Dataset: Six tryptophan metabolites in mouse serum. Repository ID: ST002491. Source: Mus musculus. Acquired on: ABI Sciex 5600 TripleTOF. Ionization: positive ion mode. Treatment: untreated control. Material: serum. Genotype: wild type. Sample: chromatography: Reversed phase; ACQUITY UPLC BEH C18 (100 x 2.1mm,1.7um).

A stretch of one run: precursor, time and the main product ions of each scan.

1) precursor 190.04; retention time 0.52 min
tall [>30%]: 143.9599

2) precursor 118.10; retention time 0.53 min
tall [>30%]: 58.0653	72.9361 | medium [10-30%]: 55.9340	57.9341	59.0735	71.9284 | short [<10%]: 55.9416	56.9413	58.9408	58.9548

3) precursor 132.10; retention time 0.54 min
tall [>30%]: 90.9026 | medium [10-30%]: 55.9338	62.9296 | short [<10%]: 67.9362	72.9340	72.9408	103.9547	113.9570

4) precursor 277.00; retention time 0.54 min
tall [>30%]: 217.8639

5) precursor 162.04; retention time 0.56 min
tall [>30%]: 73.0276	98.9598	116.0673 | medium [10-30%]: 57.9326	99.9674	126.9661 | short [<10%]: 58.9433	70.0610	82.0151	102.9286	102.9381	143.9559

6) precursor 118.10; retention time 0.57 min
tall [>30%]: 58.0648 | medium [10-30%]: 55.9345	57.9358	59.0713	72.9369 | short [<10%]: 55.9424	58.9408	71.9266	71.9380	89.9034	89.9420	98.9626

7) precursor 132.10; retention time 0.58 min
tall [>30%]: 90.9037 | medium [10-30%]: 55.9347	72.9369 | short [<10%]: 62.9296	67.9317	88.0106	103.9527	113.9598

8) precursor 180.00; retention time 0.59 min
tall [>30%]: 165.0859

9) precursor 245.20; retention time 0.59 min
tall [>30%]: 136.8848

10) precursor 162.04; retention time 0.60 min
tall [>30%]: 57.9336	73.0279	116.0695	126.9660 | medium [10-30%]: 58.9422	70.0645	74.9346	84.9562	98.9578	99.9680	127.9694	144.0706 | short [<10%]: 58.9498	76.9532	77.0405	82.0166	98.9674	102.9295

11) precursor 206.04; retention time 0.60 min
tall [>30%]: 160.0976

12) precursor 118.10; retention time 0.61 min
tall [>30%]: 58.0650	72.9366 | medium [10-30%]: 55.9346	57.9337	59.0724	71.9272	76.9266 | short [<10%]: 54.9368	58.9418	58.9538	98.9607	99.9334	99.9414

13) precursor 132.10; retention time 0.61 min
tall [>30%]: 90.9017 | medium [10-30%]: 55.9331	72.9330 | short [<10%]: 62.9265	62.9808	73.9367	90.9763	113.9601

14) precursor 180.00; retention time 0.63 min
tall [>30%]: 180.0973

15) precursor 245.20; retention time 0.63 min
tall [>30%]: 226.8660

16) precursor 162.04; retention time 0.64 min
tall [>30%]: 57.9337	73.0290	98.9602 | medium [10-30%]: 57.9387	58.9413	99.9686	102.9351	116.0699	126.9642 | short [<10%]: 55.9338	70.0630	82.0130	84.9576	97.9554	116.0815	127.9718	144.0678

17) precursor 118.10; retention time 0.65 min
tall [>30%]: 58.0649	72.9361 | medium [10-30%]: 57.9323	59.0729	71.9292 | short [<10%]: 54.9354	55.9346	55.9436	58.9419	58.9538	76.9266	84.9456	89.9042	89.9366

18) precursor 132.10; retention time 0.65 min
tall [>30%]: 90.9029 | medium [10-30%]: 55.9345 | short [<10%]: 61.9287	62.9304	62.9813	72.9365	86.0939	113.9614

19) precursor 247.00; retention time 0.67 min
tall [>30%]: 128.8748

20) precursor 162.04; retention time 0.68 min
tall [>30%]: 57.9353	73.0271	116.0700 | medium [10-30%]: 58.9428	70.0634	98.9612	99.9734	126.9625 | short [<10%]: 74.9396	84.9453	134.0601	143.9606

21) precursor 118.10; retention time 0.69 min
tall [>30%]: 58.0650	72.9371 | medium [10-30%]: 55.9342	57.9345	58.9526	59.0724	71.9273 | short [<10%]: 55.9450	56.9438	58.9417	71.9332	89.9043	89.9400	99.9704

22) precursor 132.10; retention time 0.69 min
tall [>30%]: 90.9028 | medium [10-30%]: 55.9346 | short [<10%]: 61.9258	62.9273	71.9249	72.9366	73.9416	89.9427

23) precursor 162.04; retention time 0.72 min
tall [>30%]: 57.9325	73.0288	98.9634	116.0689 | medium [10-30%]: 58.9425	70.0643	99.9676	102.9318	143.9578 | short [<10%]: 82.0139	114.9581	126.9661

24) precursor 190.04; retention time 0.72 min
tall [>30%]: 89.9393

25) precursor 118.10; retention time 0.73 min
tall [>30%]: 58.0644	59.0720 | medium [10-30%]: 55.9327	57.9342	71.9289	72.9351	89.9385 | short [<10%]: 58.9418	58.9522	89.9078	99.9379

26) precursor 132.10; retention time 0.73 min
tall [>30%]: 90.9021 | medium [10-30%]: 55.9346	62.9285 | short [<10%]: 62.9791	67.9357	72.9286	72.9402

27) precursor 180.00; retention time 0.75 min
tall [>30%]: 180.1088

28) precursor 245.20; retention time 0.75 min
tall [>30%]: 180.8698

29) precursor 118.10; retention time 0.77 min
tall [>30%]: 58.0647	72.9356 | medium [10-30%]: 55.9338	57.9333	59.0719	71.9280 | short [<10%]: 58.9410	72.0819	89.9340	99.9691	99.9803

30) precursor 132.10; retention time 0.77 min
tall [>30%]: 90.9028 | medium [10-30%]: 55.9345	67.9311 | short [<10%]: 62.9289	72.9277	72.9358	102.9569	113.9660

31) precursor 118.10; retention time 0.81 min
tall [>30%]: 58.0650	72.9371 | medium [10-30%]: 55.9340	57.9355	59.0730	71.9303 | short [<10%]: 54.9383	55.9394	58.9423	58.9541	76.9321	89.9025	89.9364

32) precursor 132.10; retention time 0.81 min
tall [>30%]: 90.9019 | medium [10-30%]: 55.9345 | short [<10%]: 71.9285	72.9345	73.9390	113.9645

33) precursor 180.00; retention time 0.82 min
tall [>30%]: 82.0133

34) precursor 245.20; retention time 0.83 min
tall [>30%]: 245.0758	245.0966

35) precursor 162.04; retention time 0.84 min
tall [>30%]: 73.0283	98.9597 | medium [10-30%]: 57.9328	70.0623	99.9694	116.0663	116.0750	126.9646	127.9769	144.0604 | short [<10%]: 58.9417	84.9451	102.9381	102.9546	120.9686

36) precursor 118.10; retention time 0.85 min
tall [>30%]: 58.0653	72.9364 | medium [10-30%]: 55.9335	57.9336	58.9522	59.0717	71.9276 | short [<10%]: 58.9425	76.9228	89.9395	91.0490

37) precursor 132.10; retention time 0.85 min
tall [>30%]: 90.9025 | medium [10-30%]: 72.9366 | short [<10%]: 55.9344	62.9284	62.9779	90.9439

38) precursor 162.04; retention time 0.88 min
tall [>30%]: 73.0277 | medium [10-30%]: 57.9381	69.9850	82.0173	102.9418	116.0692	120.9493	143.9640 | short [<10%]: 70.0642	98.9563	99.9676	126.9642	130.9503	144.0707

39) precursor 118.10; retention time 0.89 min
tall [>30%]: 58.0642	58.9526	72.9354 | medium [10-30%]: 55.9349	58.9417	59.0733	71.9293	99.9764 | short [<10%]: 56.0489	57.9356	89.9398	98.9586

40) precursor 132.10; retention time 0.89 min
tall [>30%]: 90.9033 | medium [10-30%]: 62.9291	72.9363	73.9403 | short [<10%]: 55.9333	71.9279	72.9281	90.9407

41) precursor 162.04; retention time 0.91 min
tall [>30%]: 73.0290	116.0706 | medium [10-30%]: 57.9367	70.0658	85.0878	98.9632	102.9471	143.9607 | short [<10%]: 58.9417	99.9726	130.9544

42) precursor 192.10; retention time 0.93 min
tall [>30%]: 105.0665

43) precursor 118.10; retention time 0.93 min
tall [>30%]: 58.0636 | medium [10-30%]: 59.0708

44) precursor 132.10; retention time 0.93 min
tall [>30%]: 72.9364 | medium [10-30%]: 84.0850

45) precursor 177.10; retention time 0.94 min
tall [>30%]: 72.0723

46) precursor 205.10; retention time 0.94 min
tall [>30%]: 90.9762

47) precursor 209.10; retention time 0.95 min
tall [>30%]: 140.9535

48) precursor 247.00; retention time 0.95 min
tall [>30%]: 110.9514

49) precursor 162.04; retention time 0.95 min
tall [>30%]: 58.9395	73.0260	85.0845	116.0698 | medium [10-30%]: 99.9680	131.0851	131.0948

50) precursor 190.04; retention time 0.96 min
tall [>30%]: 84.0797

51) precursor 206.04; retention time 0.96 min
tall [>30%]: 90.9739

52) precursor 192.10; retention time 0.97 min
tall [>30%]: 192.0764

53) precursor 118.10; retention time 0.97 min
tall [>30%]: 58.0614	59.0720

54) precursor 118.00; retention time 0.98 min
tall [>30%]: 58.0661

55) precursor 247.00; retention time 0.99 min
tall [>30%]: 186.9089

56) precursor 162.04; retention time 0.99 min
tall [>30%]: 73.0229	85.0839	131.0890 | medium [10-30%]: 70.0648	84.0796

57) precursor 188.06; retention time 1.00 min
tall [>30%]: 120.0064

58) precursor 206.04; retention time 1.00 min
tall [>30%]: 90.9803

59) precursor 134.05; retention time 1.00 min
tall [>30%]: 71.0595

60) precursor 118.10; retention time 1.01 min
tall [>30%]: 118.0867

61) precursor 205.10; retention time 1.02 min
tall [>30%]: 90.9769

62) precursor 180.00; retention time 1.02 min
tall [>30%]: 162.0612

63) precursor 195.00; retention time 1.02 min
tall [>30%]: 195.0768

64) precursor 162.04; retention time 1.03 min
tall [>30%]: 58.0622	58.0677	60.0801	85.0809	85.0869	103.0386	131.0898 | medium [10-30%]: 57.0344	85.0292	116.1052 | short [<10%]: 102.0880

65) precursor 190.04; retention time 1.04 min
tall [>30%]: 131.0894

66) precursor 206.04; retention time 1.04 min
tall [>30%]: 146.9801

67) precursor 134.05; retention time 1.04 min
tall [>30%]: 134.0139	134.0243

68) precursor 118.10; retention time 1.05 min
tall [>30%]: 58.0649 | medium [10-30%]: 59.0732

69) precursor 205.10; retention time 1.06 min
tall [>30%]: 84.0506

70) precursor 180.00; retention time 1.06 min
tall [>30%]: 180.0708

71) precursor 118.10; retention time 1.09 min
tall [>30%]: 58.0647 | medium [10-30%]: 59.0729

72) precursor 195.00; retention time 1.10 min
tall [>30%]: 119.0484	120.0936 | medium [10-30%]: 59.0713	119.0877

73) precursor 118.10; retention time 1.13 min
tall [>30%]: 58.0651 | medium [10-30%]: 59.0731 | short [<10%]: 72.0817

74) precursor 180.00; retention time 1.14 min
tall [>30%]: 60.0479
